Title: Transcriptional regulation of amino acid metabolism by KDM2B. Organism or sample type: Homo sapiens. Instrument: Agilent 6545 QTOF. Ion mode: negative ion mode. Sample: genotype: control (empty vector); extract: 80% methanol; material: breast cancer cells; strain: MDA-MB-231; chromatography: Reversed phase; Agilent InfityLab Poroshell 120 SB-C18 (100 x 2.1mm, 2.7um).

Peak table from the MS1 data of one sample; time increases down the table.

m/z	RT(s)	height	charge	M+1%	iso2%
1032.994	567	3.9e4	2	89	-
186.998	568	6.0e4	-	-	-
406.198	568	1.0e5	1	21	-
206.988	568	7.6e4	-	-	-
234.025	568	6.6e4	-	-	-
1051.530	569	2.3e5	2	130	-
200.129	569	1.5e5	-	-	-
315.145	569	7.4e4	1	14	-
273.135	569	4.7e4	-	-	-
286.996	570	1.0e5	-	-	-
165.037	570	4.6e4	-	-	-
228.990	571	1.3e5	-	-	-
596.269	571	4.3e4	2	52	-
313.012	571	4.2e4	-	-	-
255.026	572	1.3e5	-	-	-
144.991	572	1.0e5	-	-	-
321.018	572	6.7e4	-	-	-
412.188	572	4.0e4	-	-	-
317.006	572	7.8e4	-	-	-
331.023	572	6.1e4	-	-	-
343.089	573	2.5e5	1	18	38
375.100	573	1.1e5	1	23	-
387.078	573	9.3e4	-	-	-
269.006	573	5.9e4	-	-	-
659.223	573	5.6e4	1	35	-
389.076	573	3.7e4	-	-	-
373.084	573	2.1e5	1	15	-
349.013	573	9.7e4	-	-	-
289.012	573	7.2e4	-	-	-
273.125	573	5.4e4	-	-	-
419.089	573	4.9e4	-	-	-
703.211	573	4.8e4	1	35	-
350.052	573	4.3e4	-	-	-
435.054	573	4.0e4	-	-	-
557.262	574	4.9e4	1	30	-
379.097	575	2.2e5	1	20	-
333.018	575	1.1e5	-	-	-
1160.605	575	6.0e4	2	106	-
495.229	575	5.7e4	1	35	-
258.171	575	6.9e4	-	-	-
283.021	576	5.4e4	1	10	-
234.026	577	6.1e4	-	-	-
188.997	577	4.0e4	-	-	-
343.141	578	5.1e4	-	-	-
361.150	580	5.4e4	-	-	-
241.010	580	2.6e5	-	-	-
257.140	581	7.6e4	1	17	-
438.134	581	5.5e4	1	25	-
211.097	581	4.7e4	-	-	-
866.354	582	5.1e4	2	118	-
349.177	582	4.3e4	-	-	-
513.250	582	3.9e4	1	36	38
243.123	582	1.4e5	-	-	-
189.018	582	4.4e4	-	-	-
594.315	582	4.2e4	1	31	-
285.001	583	4.5e4	-	-	-
356.256	583	7.4e4	1	18	-
642.815	584	5.4e4	2	63	-
915.469	584	5.4e4	-	-	-
891.465	585	2.2e5	2	95	-
231.050	586	1.1e5	-	-	-
914.469	586	8.7e4	2	104	-
909.455	586	5.4e4	2	97	-
875.481	586	4.8e4	2	84	-
511.133	586	4.1e4	1	25	-
563.729	586	9.2e4	2	56	-
641.330	586	6.7e4	2	83	-
157.050	587	5.0e4	-	-	-
408.124	588	6.2e4	-	-	-
256.155	589	8.3e4	-	-	-
229.108	590	4.5e4	-	-	-
245.139	590	4.3e4	-	-	-
403.198	590	3.8e4	-	-	-
255.114	590	1.8e5	-	-	-
405.001	591	4.0e4	-	-	-
359.135	592	4.4e4	-	-	-
142.990	593	4.9e4	-	-	-
480.145	593	4.6e4	1	24	-
516.246	593	4.9e4	2	66	-
243.006	593	4.1e4	-	-	-
531.223	594	6.1e4	2	59	-
1033.501	594	4.5e4	1	61	22
231.123	595	2.3e5	-	-	-
145.086	595	2.3e5	-	-	-
213.113	595	5.9e4	1	14	-
766.909	595	5.8e4	2	50	-
1063.450	595	4.5e4	1	56	31
336.193	596	9.2e4	1	15	-
177.018	596	1.0e5	-	-	-
766.406	596	7.0e4	-	-	-
383.161	596	5.3e4	1	32	-
432.181	596	4.9e4	-	-	-
345.038	596	3.9e4	-	-	-
125.096	597	7.9e4	-	-	-
740.402	598	5.1e4	2	73	-
237.035	598	6.2e4	-	-	-
209.003	599	1.2e5	-	-	-
361.150	599	5.9e4	1	22	-
335.014	599	6.1e4	-	-	-
371.059	600	8.2e4	-	-	-
379.143	600	4.4e4	1	20	-
825.920	600	1.3e5	2	93	-
245.140	602	5.2e4	-	-	-
237.077	602	2.0e5	-	-	-
257.140	603	6.8e4	1	18	-
142.990	603	5.0e4	-	-	-
299.016	604	6.2e4	1	10	-
157.015	604	4.9e4	-	-	-
466.166	604	9.7e4	1	21	-
451.024	604	4.4e4	1	21	-
421.037	605	3.1e5	1	22	-
375.030	605	1.1e5	1	15	-
964.948	605	5.6e4	2	106	-
281.006	605	5.4e4	-	-	-
605.332	605	5.3e4	1	38	-
434.083	605	5.0e4	-	-	-
483.008	605	4.9e4	1	28	-
297.036	605	4.1e4	-	-	-
724.132	605	3.9e4	1	43	-
285.134	605	3.8e4	-	-	-
411.008	606	1.0e5	1	19	-
286.996	606	8.1e4	-	-	-
269.042	606	5.3e4	1	16	-
1131.094	606	4.7e4	1	25	-
319.002	607	1.3e5	-	-	-
189.018	607	3.9e4	-	-	-
310.002	607	3.9e4	-	-	-
437.008	607	3.8e4	-	-	-
377.044	607	3.8e4	-	-	-
803.842	608	8.2e4	2	84	-
379.003	608	3.8e4	-	-	-
257.045	608	1.0e5	-	-	-
295.021	608	4.2e4	-	-	-
259.118	609	6.8e4	-	-	-
210.999	609	5.2e4	-	-	-
157.050	609	4.0e4	-	-	-
476.093	609	2.6e5	1	24	-
490.088	609	1.9e5	1	25	56
390.240	609	1.3e5	1	22	-
901.438	609	9.2e4	1	41	-
376.134	609	4.7e4	-	-	-
269.006	609	4.7e4	-	-	-
207.029	610	4.5e4	-	-	-
253.010	611	7.6e4	-	-	-
191.034	611	6.5e4	-	-	-
901.939	611	4.4e4	2	85	-
189.035	611	3.9e4	-	-	-
279.007	611	1.9e5	-	-	-
287.032	611	8.9e4	-	-	-
255.026	612	1.5e5	-	-	-
245.002	612	1.3e5	-	-	-
448.155	613	9.5e4	-	-	-
479.167	613	6.5e4	1	22	-
297.036	613	4.0e4	-	-	-
267.010	613	3.9e4	-	-	-
461.167	613	5.8e4	1	23	-
526.132	613	5.4e4	1	29	-
194.045	614	2.9e5	-	-	-
243.123	614	1.9e5	1	15	-
409.014	615	3.7e4	-	-	-
257.140	616	1.9e5	1	15	-
286.996	616	8.0e4	-	-	-
299.150	616	3.7e4	-	-	-
502.289	617	3.7e4	1	25	-
949.409	618	6.7e4	1	50	16
245.103	618	4.6e4	-	-	-
265.032	619	7.5e4	-	-	-
448.155	620	7.6e4	1	27	-
325.013	620	5.4e4	1	10	-
297.017	620	4.1e4	-	-	-
345.018	621	3.8e4	-	-	-
157.050	621	3.8e4	-	-	-
297.036	622	3.7e4	-	-	-
268.985	622	1.1e5	-	-	-
419.017	622	3.8e4	1	16	-
379.003	623	4.3e4	-	-	-
276.992	624	3.0e5	-	-	-
267.091	624	1.5e5	1	10	-
676.848	624	7.3e4	2	55	-
1172.596	624	4.8e4	2	91	-
229.108	626	7.1e4	-	-	-
324.993	626	6.1e4	-	-	-
206.017	628	3.7e4	-	-	-
245.103	628	2.2e5	1	16	-
992.528	628	4.3e4	2	76	-
325.012	629	5.4e4	-	-	-
787.414	629	1.3e5	2	96	-
301.012	629	1.0e5	-	-	-
792.427	629	5.2e4	2	80	-
201.113	630	1.1e5	-	-	-
331.003	630	5.5e4	-	-	-
191.034	631	8.5e4	-	-	-
509.278	632	4.1e4	1	32	-
157.050	632	4.3e4	-	-	-
297.017	632	4.0e4	-	-	-
375.166	633	1.9e5	1	17	-
317.023	633	5.6e4	-	-	-
799.369	633	4.5e4	1	52	-
287.032	634	1.1e5	-	-	-
409.051	634	3.8e4	-	-	-
